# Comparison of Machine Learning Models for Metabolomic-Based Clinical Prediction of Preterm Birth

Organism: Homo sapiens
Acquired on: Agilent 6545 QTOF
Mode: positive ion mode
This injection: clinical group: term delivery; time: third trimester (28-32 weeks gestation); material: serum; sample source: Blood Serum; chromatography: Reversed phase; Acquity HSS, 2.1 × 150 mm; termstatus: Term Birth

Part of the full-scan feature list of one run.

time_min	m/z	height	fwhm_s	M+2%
10.98	621.399	1.4e3	14	-
11.01	619.423	4.9e2	14	-
11.02	354.263	1.6e3	4	-
11.02	409.767	7.3e2	13	-
11.02	347.161	5.3e2	4	-
11.02	796.545	5.1e2	11	-
11.02	253.143	1.3e3	3	-
11.03	340.393	5.3e2	23	-
11.04	795.542	1.3e3	10	-
11.04	355.245	5.8e2	5	-
11.05	409.266	1.7e3	11	-
11.05	501.848	1.5e3	13	-
11.08	327.229	2.7e3	4	-
11.08	605.421	9.8e2	8	-
11.08	502.350	7.4e2	12	-
11.10	599.386	1.5e3	14	-
11.11	347.255	4.6e2	10	-
11.11	599.888	9.4e2	15	-
11.12	283.224	3.1e3	5	-
11.12	596.908	7.6e2	13	-
11.12	327.249	5.4e2	8	-
11.13	186.583	5.6e2	3	-
11.15	597.410	4.6e2	12	-
11.18	574.895	7.9e2	12	-
11.19	577.373	1.5e3	14	-
11.20	482.815	1.4e3	10	-
11.20	575.396	5.5e2	13	-
11.21	480.337	5.8e2	13	-
11.21	751.516	1.4e3	9	-
11.22	482.313	2.8e3	11	-
11.22	361.177	2.3e3	6	-
11.22	577.875	1.1e3	10	-
11.22	581.365	5.4e2	7	-
11.23	479.835	1.0e3	12	-
11.23	366.206	1.1e3	3	-
11.26	313.213	5.1e2	6	-
11.27	349.177	1.3e3	4	-
11.27	672.433	4.5e2	15	-
11.29	391.186	1.2e3	10	-
11.30	581.365	6.8e2	2	-
11.31	385.168	1.2e3	3	-
11.31	190.599	7.7e2	4	-
11.31	211.112	1.2e3	4	-
11.32	439.188	2.4e3	4	32
11.32	457.822	8.9e2	11	-
11.32	507.328	6.0e2	5	-
11.32	409.258	4.8e2	3	-
11.32	173.132	4.6e2	3	-
11.32	463.302	5.5e2	6	-
11.33	532.383	6.2e2	4	-
11.34	467.307	1.1e3	9	-
11.34	419.275	5.0e2	8	-
11.35	555.861	8.7e2	12	-
11.35	552.882	8.1e2	11	-
11.35	650.420	6.2e2	10	-
11.36	375.249	5.7e2	6	-
11.36	460.300	1.9e3	11	-
11.37	650.921	5.1e2	12	-
11.37	555.360	1.5e3	12	-
11.37	707.489	8.9e2	9	-
11.37	505.349	5.7e2	6	-
11.42	361.177	1.7e3	8	-
11.44	313.213	6.5e2	6	-
11.45	533.848	6.1e2	15	-
11.46	327.229	3.0e3	4	-
11.46	479.260	6.2e2	4	-
11.46	305.246	5.1e2	6	-
11.47	718.471	6.6e2	3	-
11.47	561.398	6.1e2	6	-
11.48	505.349	5.6e2	4	-
11.48	116.972	5.2e2	38	-
11.48	311.145	4.6e2	22	-
11.48	321.239	1.9e3	3	-
11.48	485.322	4.6e2	4	-
11.50	487.337	5.3e2	10	-
11.50	431.276	5.2e2	3	-
11.50	853.584	5.7e2	7	-
11.50	435.270	5.3e2	5	-
11.51	325.213	1.6e3	5	-
11.52	303.231	9.7e2	5	-
11.52	517.370	6.1e2	6	-
11.53	595.380	4.9e2	5	-
11.53	531.369	4.8e2	14	-
11.54	233.190	1.5e3	3	-
11.54	530.869	6.4e2	13	-
11.54	473.343	6.0e2	6	-
11.55	429.317	6.5e2	6	-
11.56	533.347	1.1e3	16	-
11.57	438.287	9.0e2	7	-
11.58	628.407	5.9e2	15	-
11.59	511.835	6.5e2	13	-
11.60	369.427	1.2e3	20	-
11.62	512.502	1.9e3	6	-
11.63	511.334	1.2e3	13	-
11.63	508.856	6.5e2	11	-
11.64	606.394	6.9e2	11	-
11.65	425.213	7.0e2	4	-
11.67	121.966	6.2e2	58	-
11.69	416.274	6.4e2	10	-
11.74	325.212	4.7e2	3	-
11.75	489.321	9.3e2	12	-
11.76	297.240	3.1e3	4	-
11.76	341.265	1.2e3	4	-
11.76	584.381	7.6e2	11	-
11.77	103.955	1.7e3	58	-
11.77	199.170	8.7e2	3	-
11.77	111.117	7.5e2	4	-
11.78	332.279	6.5e2	5	-
11.79	481.348	5.5e2	4	-
11.82	465.354	6.4e2	4	-
11.82	303.231	4.7e2	5	-
11.84	496.329	9.8e2	10	-
11.86	145.985	5.1e2	23	-
11.87	124.087	1.0e3	88	-
11.87	562.368	5.6e2	12	-
11.91	507.364	7.0e2	3	-
11.91	347.195	1.0e3	3	-
11.91	487.341	5.5e2	16	-
11.91	317.178	4.9e2	3	-
11.91	509.379	4.8e2	2	-
11.92	317.205	7.1e2	3	-
11.92	531.363	4.6e2	3	-
11.92	335.151	2.9e3	4	35
11.92	279.231	1.1e3	4	-
11.92	323.195	4.9e2	3	-
11.93	100.112	1.0e3	128	-
11.93	140.068	6.8e2	4	-
11.95	466.533	9.1e2	6	-
11.97	134.118	1.1e3	31	-
11.98	311.255	1.4e3	10	-
11.98	105.953	7.6e2	56	-
11.98	467.307	5.1e2	9	-
11.98	91.008	5.4e2	30	-
12.00	350.305	6.3e2	4	-
12.01	564.606	9.9e2	13	-
12.01	355.281	9.9e2	21	-
12.01	305.246	8.5e2	6	-
12.02	327.229	2.2e3	5	-
12.03	509.380	3.0e3	3	-
12.03	540.534	2.5e3	6	-
12.03	489.354	2.1e3	4	-
12.03	531.364	1.2e3	3	-
12.03	511.336	6.2e2	5	-
12.03	751.458	5.7e2	3	-
12.03	463.338	1.3e3	3	-
12.03	90.976	1.2e3	3	-
12.03	487.338	1.0e3	5	-
12.03	432.331	7.5e2	3	-
12.03	491.369	7.1e2	4	-
12.03	328.233	6.1e2	5	-
12.03	557.379	4.8e2	5	-
12.04	226.952	2.3e3	3	-
12.04	533.380	1.9e3	4	-
12.04	460.362	1.5e3	3	-
12.04	158.964	1.1e3	5	-
12.04	485.322	7.4e2	3	-
12.04	513.352	6.0e2	4	-
12.04	527.256	6.0e2	2	-
12.04	415.304	5.9e2	3	-
12.04	421.110	5.7e2	3	-
12.04	477.354	5.2e2	5	-
12.04	483.305	5.2e2	4	-
12.05	461.322	1.1e3	5	-
12.05	326.162	7.1e2	4	-
12.05	555.362	5.9e2	4	-
12.05	537.340	5.7e2	5	-
12.06	507.364	9.2e2	4	-
12.06	485.111	8.3e2	3	-
12.07	475.338	1.0e3	6	-
12.10	493.348	4.7e2	3	-
12.10	487.357	5.6e2	4	-
12.12	443.333	6.1e2	7	-
12.13	123.092	1.5e3	149	-
12.21	373.210	2.8e3	4	-
12.21	329.247	1.6e3	4	-
12.21	333.276	8.5e2	5	-
12.22	441.202	1.3e3	5	27
12.23	509.380	8.7e2	4	-
12.24	314.269	2.2e3	4	-
12.24	461.322	5.5e2	4	-
12.25	311.150	1.1e3	5	-
12.26	352.177	2.3e3	5	37
12.26	535.396	8.7e2	4	-
12.30	525.349	6.4e2	10	-
12.33	520.580	5.1e2	11	-
12.35	515.369	5.0e2	7	-
12.35	475.338	4.8e2	13	-
12.35	305.247	2.7e3	3	-
12.36	349.210	1.3e3	4	-
12.36	487.338	6.7e2	5	-
12.36	417.198	5.9e2	4	-
12.37	429.154	6.3e2	6	-
12.37	508.580	4.7e2	8	-
12.37	365.159	5.6e2	5	-
12.38	557.378	4.7e2	4	-
12.39	383.200	4.6e2	5	-
12.40	536.399	5.6e2	5	-
12.40	111.020	5.2e2	94	-
12.40	282.279	4.8e2	9	-
12.42	98.961	1.3e3	13	-
12.42	381.203	1.1e3	5	-
12.43	186.981	1.6e3	6	-
12.43	116.972	1.1e3	5	-
12.43	145.955	1.0e3	6	-
12.43	75.945	5.0e2	6	-
12.43	139.987	8.0e2	5	-
12.43	140.995	7.8e2	5	-
12.43	99.969	7.6e2	13	-
12.43	100.956	5.6e2	13	-
12.44	143.959	2.6e3	6	-
12.47	376.317	5.8e2	6	-
12.47	727.273	1.4e3	2	-
12.47	343.221	1.0e3	3	-
12.47	568.564	6.4e2	8	-
12.47	451.301	6.0e2	3	-
12.47	525.316	4.8e2	3	-
12.48	559.395	3.3e3	4	-
12.48	507.365	1.6e3	3	-
12.48	533.379	1.2e3	4	-
12.48	577.406	8.6e2	3	-
12.48	451.338	4.7e2	4	-
12.48	513.353	2.7e3	3	-
12.48	90.976	1.6e3	4	-
12.48	633.468	1.5e3	4	-
12.48	515.369	1.3e3	4	-
12.48	581.377	9.4e2	4	-
12.48	393.198	9.2e2	4	-
12.48	461.323	8.9e2	3	-
12.48	405.154	8.7e2	8	-
12.48	353.266	7.7e2	3	-
12.48	325.210	7.5e2	4	-
12.48	517.384	6.2e2	5	-
12.48	425.136	6.1e2	3	-
12.48	473.321	5.7e2	4	-
12.48	585.409	5.1e2	4	-
12.49	511.335	1.6e3	5	-
12.49	140.068	1.6e3	6	-
12.49	303.153	1.5e3	3	-
12.49	529.346	7.9e2	5	-
12.49	437.192	7.2e2	7	-
12.49	341.159	6.7e2	8	-
12.49	539.368	5.7e2	5	-
12.49	303.229	5.6e2	2	-
12.49	707.375	5.3e2	4	-
12.49	467.306	4.8e2	4	-
12.49	555.361	4.7e2	3	-
12.49	226.951	1.7e3	6	-
12.49	477.354	1.6e3	4	-
12.49	491.369	1.3e3	4	-
12.49	475.338	1.1e3	3	-
12.49	507.303	1.0e3	4	-
12.49	579.360	9.6e2	4	-
12.49	266.173	7.2e2	4	-
12.50	490.357	1.1e3	6	-
12.50	281.247	8.6e2	5	-
12.50	499.336	7.2e2	6	-
12.50	274.273	7.0e2	28	-
12.50	563.426	1.3e3	4	-
12.50	553.344	1.1e3	3	-
12.50	583.393	9.4e2	4	-
12.50	541.385	5.9e2	5	-
12.51	657.466	1.1e3	3	-
12.54	453.346	6.2e2	2	-
12.56	510.413	7.6e2	4	-
12.56	581.437	4.9e2	2	-
12.59	103.955	1.5e3	25	-
12.60	90.507	1.8e3	12	-
12.60	376.318	6.9e2	6	-
12.60	100.956	5.4e2	10	-
12.60	186.981	1.4e3	19	-
12.60	116.972	1.1e3	20	-
12.60	99.969	6.5e2	17	-
12.60	75.945	4.8e2	18	-
12.61	143.959	2.3e3	20	-
12.62	98.961	1.1e3	11	-
12.62	115.964	7.0e2	11	-
12.63	140.995	7.5e2	19	-
12.63	350.212	1.1e3	3	-
12.65	145.955	8.6e2	18	-
12.66	139.987	6.8e2	11	-
12.68	105.953	6.1e2	25	-
12.70	536.611	5.5e2	12	-
12.71	533.380	5.4e2	5	-
12.71	121.966	5.3e2	24	-
12.72	487.338	1.6e3	3	-
12.73	363.182	2.5e3	3	36
12.74	561.411	2.4e3	6	-
12.75	409.328	8.5e2	3	-
12.77	460.268	5.0e2	25	-
12.77	491.309	4.8e2	9	-
12.80	408.308	9.9e2	4	-
12.80	431.383	7.3e2	4	-
12.88	514.445	2.9e3	4	-
12.90	521.418	1.8e3	6	-
12.91	539.428	5.5e2	7	-
12.92	431.383	9.7e2	2	-
12.94	584.487	1.4e3	5	-
12.95	408.307	2.9e3	5	-
12.96	605.375	1.4e3	3	-
12.96	541.385	9.4e2	4	-
12.96	250.178	6.0e2	7	-
12.96	581.376	5.7e2	4	-
12.96	559.394	2.2e3	3	-
12.96	633.469	9.1e2	5	-
12.96	535.395	8.9e2	7	-
12.96	493.325	7.4e2	5	-
12.96	543.400	7.4e2	5	-
12.96	541.445	5.0e2	4	-
12.97	557.379	5.3e2	5	-
12.97	601.383	4.9e2	3	-
12.97	489.354	2.9e3	4	-
12.97	511.336	1.3e3	4	-
12.97	579.401	1.1e3	3	-
12.97	537.351	9.5e2	4	-
12.97	558.472	7.0e2	5	-
12.97	243.941	6.7e2	21	-
12.97	281.247	6.0e2	4	-
12.98	586.503	2.7e3	4	-
12.98	90.976	1.4e3	5	-
12.98	675.378	1.2e3	4	-
12.98	317.269	5.0e2	5	-
12.98	266.172	6.9e2	6	-
12.99	226.951	3.1e3	6	-
12.99	635.483	9.7e2	5	-
12.99	469.326	4.6e2	4	-
13.00	158.964	1.5e3	7	-
13.00	140.068	9.4e2	7	-
13.00	437.192	5.9e2	6	-
13.00	539.367	8.0e2	4	-
13.01	216.923	5.7e2	47	-
13.01	294.938	4.6e2	126	-
13.01	631.452	4.7e2	5	-
13.02	517.384	7.6e2	6	-
13.02	395.219	1.9e3	8	41
13.04	406.328	1.7e3	8	-
13.06	103.955	1.1e3	4	-
13.06	469.387	9.0e2	5	-
13.06	515.449	6.2e2	3	-
13.06	184.986	1.4e3	3	-
13.07	143.959	9.4e2	4	-
13.07	116.972	4.8e2	4	-
13.07	146.980	2.0e3	5	-
13.07	514.445	1.8e3	4	-
13.07	186.981	5.8e2	4	-
13.09	407.331	4.7e2	9	-
13.10	489.354	1.4e3	4	-
13.11	140.068	9.7e2	6	-
13.11	639.456	1.0e3	4	-
13.11	539.367	6.0e2	5	-
13.11	543.400	6.0e2	5	-
13.11	511.336	5.6e2	3	-
13.11	107.966	5.2e2	111	-
13.12	617.474	2.4e3	4	19
13.12	615.458	1.6e3	4	-
13.12	90.976	9.6e2	4	-
13.12	457.325	5.7e2	3	-
13.12	631.453	5.5e2	4	-
13.12	493.325	4.8e2	4	-
13.12	557.378	2.8e3	3	-
13.12	611.425	1.1e3	3	-
13.12	579.359	7.7e2	3	-
13.13	589.443	3.0e3	3	12
13.13	463.375	1.1e3	3	-
13.13	463.338	7.1e2	3	-
13.13	613.441	5.3e2	4	-
13.13	635.483	5.1e2	5	-
13.13	675.378	1.1e3	4	-
13.13	579.401	7.7e2	3	-
13.13	281.247	7.3e2	4	-
13.13	487.372	6.5e2	2	-
13.13	465.389	6.4e2	2	-
13.13	541.384	5.3e2	5	-
13.13	601.383	4.6e2	2	-
13.14	558.471	1.8e3	3	-
13.14	561.411	9.1e2	6	-
13.14	423.343	7.3e2	3	-
13.14	633.468	7.2e2	6	-
13.16	339.181	6.1e2	9	-
13.17	380.208	2.0e3	8	42
13.19	517.385	1.1e3	9	-
13.34	430.912	4.7e2	83	-
13.40	563.427	2.6e3	5	-
13.45	493.323	4.6e2	3	-
13.47	409.234	5.0e2	3	-
13.56	515.370	5.2e2	3	-
13.65	103.955	1.5e3	101	-
13.71	124.087	8.8e2	97	-
13.74	494.565	6.1e2	66	-
13.79	591.458	7.7e2	13	-
13.84	118.123	2.7e3	94	-
13.88	77.940	4.7e2	12	-
13.88	224.164	5.4e2	181	-
13.93	365.135	9.0e2	77	-
13.98	243.884	9.5e2	31	-
13.98	284.910	8.2e2	27	-
13.99	122.097	5.1e2	97	-
14.00	523.599	5.4e2	69	-
14.06	522.596	1.3e3	71	-
14.07	595.491	6.1e2	6	-
14.07	640.459	4.8e2	3	-
